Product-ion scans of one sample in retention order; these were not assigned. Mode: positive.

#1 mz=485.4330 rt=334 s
strong (>30%): 485.4341
medium (5-30%): 59.0638
weak (<5%): 468.4482 440.3419 100.1179

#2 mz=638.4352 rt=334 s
strong (>30%): 638.4331
medium (5-30%): 88.1130 621.3105
weak (<5%): 565.2466 509.1826 453.1205 335.1752 279.1140 271.2066 223.0524

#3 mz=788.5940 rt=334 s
strong (>30%): 730.5358 788.5941
medium (5-30%): 184.0730 701.5541
weak (<5%): 647.4628 602.5219

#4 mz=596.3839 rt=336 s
strong (>30%): 596.3890 551.3295 439.2040 495.2708
medium (5-30%): 383.1371
weak (<5%): 327.0753 579.5353 579.4861 495.2425

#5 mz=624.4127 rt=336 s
strong (>30%): 624.4147
medium (5-30%): 473.3687 589.4907 473.3524 74.0992 133.0611 607.4362 351.2232 607.4527 551.3141
weak (<5%): 119.0887 295.0967 147.0635 100.1140

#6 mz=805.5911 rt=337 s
strong (>30%): 220.1783 184.0736 219.1745 221.1809 788.5394
medium (5-30%): 222.1840 185.0775 718.5393 622.4780
weak (<5%): 718.5892

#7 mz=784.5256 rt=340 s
strong (>30%): 219.1742 184.0732
medium (5-30%): 726.5676
weak (<5%): 728.4603 780.5667 766.5490 185.0778 187.0782 186.0771 780.5165 667.4582

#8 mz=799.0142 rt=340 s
strong (>30%): 391.2888 184.0728
medium (5-30%): 780.5464 778.5170 720.4523 614.5060 149.0204 769.0316 615.4876 595.4734 799.0122 792.5392 779.5077 392.3055 779.5466 614.5373 739.4650 327.2904

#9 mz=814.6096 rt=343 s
strong (>30%): 756.5551
medium (5-30%): 814.6059 184.0733

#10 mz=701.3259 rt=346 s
strong (>30%): 184.0728
medium (5-30%): 548.3945 684.4754
weak (<5%): 125.0052

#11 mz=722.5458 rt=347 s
strong (>30%): 722.5483
medium (5-30%): 520.5063 693.0126 502.5006
weak (<5%): 682.4424 462.7992 693.5203 720.2377 280.2641 184.0740 264.2709 638.4350 656.4367 697.5048 346.0204 433.2652

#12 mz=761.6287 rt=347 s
strong (>30%): 703.5750
medium (5-30%): 184.0738 761.6238

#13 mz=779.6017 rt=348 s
strong (>30%): 779.6030 184.0736 720.4664
medium (5-30%): 596.4738
weak (<5%): 574.4935 146.9817 756.5583 595.4840

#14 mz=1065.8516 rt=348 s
strong (>30%): 703.5729 725.5563
medium (5-30%): 1065.8435 184.0732 666.4810 704.5785 726.5529
weak (<5%): 542.4893

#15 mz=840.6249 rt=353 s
strong (>30%): 782.5705
medium (5-30%): 840.6193 184.0738

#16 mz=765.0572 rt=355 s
strong (>30%): 624.5079 751.5763 623.5063 184.0739
medium (5-30%): 765.0507 692.5026 337.2740 706.5450 707.5426 719.4649 568.5035
weak (<5%): 595.4653 580.5382 185.0776 338.2773 752.5836 752.5600 725.5557

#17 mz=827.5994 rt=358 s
strong (>30%): 827.6041
medium (5-30%): 768.5261 644.5355 184.0732
weak (<5%): 627.5362 219.1731 245.1885

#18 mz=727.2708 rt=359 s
strong (>30%): 668.4969 544.5061
weak (<5%): 522.5258 725.2310 146.9798

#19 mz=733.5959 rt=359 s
strong (>30%): 184.0735 185.0769
medium (5-30%): 731.2173
weak (<5%): 125.0007

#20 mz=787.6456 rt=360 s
strong (>30%): 729.5848 184.0742
medium (5-30%): 727.5738 550.3331 479.3518 668.4947 728.4677 727.6089 185.0775
weak (<5%): 624.4838 623.4984 478.3357 727.5228 734.5617 731.5237 728.4816 668.5344 623.4772

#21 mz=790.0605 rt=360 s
strong (>30%): 732.5562
medium (5-30%): 751.5717 184.0715 649.5220 756.5394 604.5458 568.4976
weak (<5%): 604.5244 550.3480 752.6100 369.3498 478.3214 751.5402 692.4841 692.5029 645.4973 549.4867

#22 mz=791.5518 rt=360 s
strong (>30%): 733.5555
medium (5-30%): 184.0740 754.5317 732.5547 370.3574 369.3537
weak (<5%): 650.5176 185.0774 404.3862 695.4526

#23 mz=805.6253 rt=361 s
strong (>30%): 805.6191
medium (5-30%): 184.0729
weak (<5%): 782.5634 622.4893 746.4806 787.6132 621.4821

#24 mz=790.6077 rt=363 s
strong (>30%): 732.5530 184.0729
medium (5-30%): 649.5197 605.5404 369.3542
weak (<5%): 756.5496 604.5388 751.5684 757.5450 124.9998

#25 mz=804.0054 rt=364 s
strong (>30%): 783.5753 184.0730 782.5683 784.5754 745.4797
medium (5-30%): 621.4872 185.0758
weak (<5%): 599.5006 146.9818 125.0005 186.0792

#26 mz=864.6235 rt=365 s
strong (>30%): 806.5695
medium (5-30%): 864.6208 184.0732
weak (<5%): 540.5358

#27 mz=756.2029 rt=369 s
strong (>30%): 184.0728
medium (5-30%): 185.0755 125.0016

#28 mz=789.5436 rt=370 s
strong (>30%): 789.5436
medium (5-30%): 758.5709 478.3312 604.5367 502.3258
weak (<5%): 661.4233 184.0735 526.3320 575.5121 502.3005 343.1907 599.5033 637.4238 772.5452 606.5113 496.3321 661.9276 533.2931

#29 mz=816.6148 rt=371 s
strong (>30%): 758.5709
medium (5-30%): 816.6202 184.0735

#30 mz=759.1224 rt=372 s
strong (>30%): 184.0731
medium (5-30%): 125.0001
weak (<5%): 86.0979 185.0756 756.1494 496.3400

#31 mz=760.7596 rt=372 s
strong (>30%): 184.0731 185.0759 186.0779
medium (5-30%): 758.1506 125.0003
weak (<5%): 86.0978 497.3413 498.3463

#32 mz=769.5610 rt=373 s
strong (>30%): 758.5694
medium (5-30%): 184.0733 721.4762 759.5711 597.4855
weak (<5%): 575.5037 760.5733 761.5791 185.0762

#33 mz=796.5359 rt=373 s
strong (>30%): 184.0732 737.4541
medium (5-30%): 782.5588 759.5768 613.4634 162.9555
weak (<5%): 784.5597

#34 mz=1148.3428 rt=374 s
strong (>30%): 780.5516 758.5682
medium (5-30%): 1148.3420 781.5582 721.4832 759.5756 184.0727
weak (<5%): 597.4818

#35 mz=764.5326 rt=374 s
strong (>30%): 579.5355 764.5371 623.5052

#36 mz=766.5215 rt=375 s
strong (>30%): 581.5417 625.5094
medium (5-30%): 758.5680 580.5361 184.0735 579.5369
weak (<5%): 624.5099 623.5060

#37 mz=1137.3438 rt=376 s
strong (>30%): 758.5720 808.5909
medium (5-30%): 785.5923 759.5795 784.5955 184.0749 759.5593
weak (<5%): 786.5991 732.5524

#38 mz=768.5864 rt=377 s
strong (>30%): 768.5843 579.5348
medium (5-30%): 184.0732 751.5460
weak (<5%): 709.4763 583.5485 599.5084

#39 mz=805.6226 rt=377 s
strong (>30%): 785.5899 784.5848 184.0736
medium (5-30%): 805.6129 747.5750 786.5895
weak (<5%): 622.4875 746.4813 185.0751

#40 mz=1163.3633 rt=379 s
strong (>30%): 784.5812 758.5703
medium (5-30%): 785.5904 184.0732 759.5752
weak (<5%): 783.5692 782.5627

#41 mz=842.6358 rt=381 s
strong (>30%): 784.5856
medium (5-30%): 842.6357 184.0734

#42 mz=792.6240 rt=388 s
strong (>30%): 184.0737 734.5698
medium (5-30%): 651.5341 607.5558
weak (<5%): 790.0607

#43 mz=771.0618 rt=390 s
strong (>30%): 184.0741
medium (5-30%): 185.0770 771.0595 186.0790
weak (<5%): 757.5524 125.0009 734.5819 735.5681

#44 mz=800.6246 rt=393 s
strong (>30%): 742.5731 184.0729
medium (5-30%): 185.0762 768.5940 790.5692
weak (<5%): 186.0775 741.4724 761.6001

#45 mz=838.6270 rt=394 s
strong (>30%): 838.6288 782.5685
medium (5-30%): 184.0738
weak (<5%): 653.5452 185.0764 780.5924

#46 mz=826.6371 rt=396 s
strong (>30%): 826.6367 768.5897
medium (5-30%): 184.0737 725.5269 766.5901
weak (<5%): 808.6698 185.0741 724.5294

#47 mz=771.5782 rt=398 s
strong (>30%): 184.0732 760.5837
medium (5-30%): 185.0760 723.4906
weak (<5%): 599.4995 761.5865 769.1486 125.0001

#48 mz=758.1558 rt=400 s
strong (>30%): 184.0733
weak (<5%): 185.0763

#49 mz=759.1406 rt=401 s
strong (>30%): 184.0732
medium (5-30%): 185.0765
weak (<5%): 125.0002

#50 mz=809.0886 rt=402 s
strong (>30%): 184.0729 760.5845 782.5643 761.5866 783.5697 809.0822 749.5107 625.5187 750.5101
medium (5-30%): 626.5218 673.5130 603.5313 797.5104 798.5087 723.4902 674.5170 724.5051 146.9816

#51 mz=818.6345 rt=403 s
strong (>30%): 760.5873 184.0746
medium (5-30%): 810.6044 786.6027
weak (<5%): 759.5258

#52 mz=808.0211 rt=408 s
strong (>30%): 787.6027 786.5971 788.6069 184.0729
medium (5-30%): 749.5039 625.5112
weak (<5%): 185.0762 603.5299

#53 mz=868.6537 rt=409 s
strong (>30%): 810.6006
medium (5-30%): 184.0741
weak (<5%): 836.6257

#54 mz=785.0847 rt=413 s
strong (>30%): 184.0732
medium (5-30%): 783.5720 782.5682 761.5977 185.0758 760.5940 782.5463
weak (<5%): 124.9988 723.4879 750.5090 600.5190 760.5453 186.0752 761.5711 527.3443 774.5714

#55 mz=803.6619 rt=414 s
strong (>30%): 803.6607 745.5938
medium (5-30%): 184.0733
weak (<5%): 744.5936 413.2679 743.5762 720.5903 774.6049 437.3159 185.0786 796.5734 388.2917 465.3480 785.6564 798.6024

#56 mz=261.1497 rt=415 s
strong (>30%): 98.9761 201.1227 99.9778 141.0408
medium (5-30%): 159.0302 160.0381 201.0612 261.1494 139.9978 226.1808 158.9995 141.0041 140.0052 138.0962 160.0004 140.0160
weak (<5%): 244.1674 226.1936

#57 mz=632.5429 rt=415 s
strong (>30%): 337.2742 615.4944 597.4875 335.2590
medium (5-30%): 243.2119 261.2213
weak (<5%): 339.2906 263.2350 523.4510 163.1470

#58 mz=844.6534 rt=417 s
strong (>30%): 786.6006
medium (5-30%): 184.0733

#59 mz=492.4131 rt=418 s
strong (>30%): 102.1279 492.4063 363.1745 475.2971
medium (5-30%): 419.2440 307.1089 419.2271 475.1812 409.2377 251.0487 149.0207 397.0795 251.0364
weak (<5%): 60.0834 279.1592

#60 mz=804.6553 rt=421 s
strong (>30%): 746.6041
medium (5-30%): 804.6580 184.0728

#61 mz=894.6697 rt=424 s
strong (>30%): 836.6116
medium (5-30%): 184.0729
weak (<5%): 794.6027 763.5998

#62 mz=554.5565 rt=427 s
strong (>30%): 536.5316 265.2723
medium (5-30%): 264.2690 266.2761 518.5201
weak (<5%): 283.2829 506.5193 253.2710 282.2803 534.5264 284.2875 252.2685

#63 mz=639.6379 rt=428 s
strong (>30%): 639.6406 88.1137
medium (5-30%): 534.5281 264.2675 552.5435
weak (<5%): 552.5146 622.4044 622.3248 637.6019 566.3458 311.2931 284.2575

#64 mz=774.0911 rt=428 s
strong (>30%): 184.0737 763.6037 762.5992
medium (5-30%): 185.0771 774.0817 186.0810
weak (<5%): 124.9994 725.4998 764.6183 601.4988 763.6580 580.5364 726.5281 86.1012 772.1461 762.5410

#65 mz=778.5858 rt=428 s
strong (>30%): 637.5536 389.3053
medium (5-30%): 390.2767 386.2768 387.2805 393.2964 385.2713
weak (<5%): 392.2908 760.5626 415.3231 394.2936 512.3071 636.5450 762.5959 292.3065 743.6246

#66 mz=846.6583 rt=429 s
strong (>30%): 788.6169 846.6506
medium (5-30%): 184.0744
weak (<5%): 759.6389

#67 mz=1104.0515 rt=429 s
strong (>30%): 534.5217 552.5406
medium (5-30%): 1104.0599 264.2665 516.5122

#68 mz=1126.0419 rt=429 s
strong (>30%): 574.5145 1126.0337
weak (<5%): 788.6111

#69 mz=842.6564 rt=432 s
strong (>30%): 842.6567 786.6010
medium (5-30%): 184.0733
weak (<5%): 784.6016 185.0765

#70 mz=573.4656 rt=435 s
strong (>30%): 573.4738
medium (5-30%): 59.0623 383.3193 468.4106

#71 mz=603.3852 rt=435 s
strong (>30%): 88.1140 89.1163
medium (5-30%): 205.0398

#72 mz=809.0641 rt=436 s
strong (>30%): 749.5678 625.5731 748.5637
medium (5-30%): 624.5669 184.0725 784.5752 784.6423 751.5259 783.6445 627.5361 774.5675 750.5822 750.5551 783.5703 580.5214
weak (<5%): 579.5340 650.5903 785.6576

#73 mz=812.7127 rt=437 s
strong (>30%): 184.0731 185.0757
medium (5-30%): 794.6616 810.0769 125.0005
weak (<5%): 86.0979

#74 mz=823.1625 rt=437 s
strong (>30%): 184.0730
medium (5-30%): 811.6685 812.6703 811.6021 812.6136 810.6021 775.5795 774.5768 807.6386 650.5857 808.6353 185.0744 764.5387
weak (<5%): 809.6346 651.5835 776.5829 125.0004 809.6014

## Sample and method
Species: Homo sapiens
Sample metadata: clinical group: scleroderma, high risk, normal pulmonary pressures; method: reversed-phase LC-MS, positive mode, QTOF; material: plasma; treatment: rest
Data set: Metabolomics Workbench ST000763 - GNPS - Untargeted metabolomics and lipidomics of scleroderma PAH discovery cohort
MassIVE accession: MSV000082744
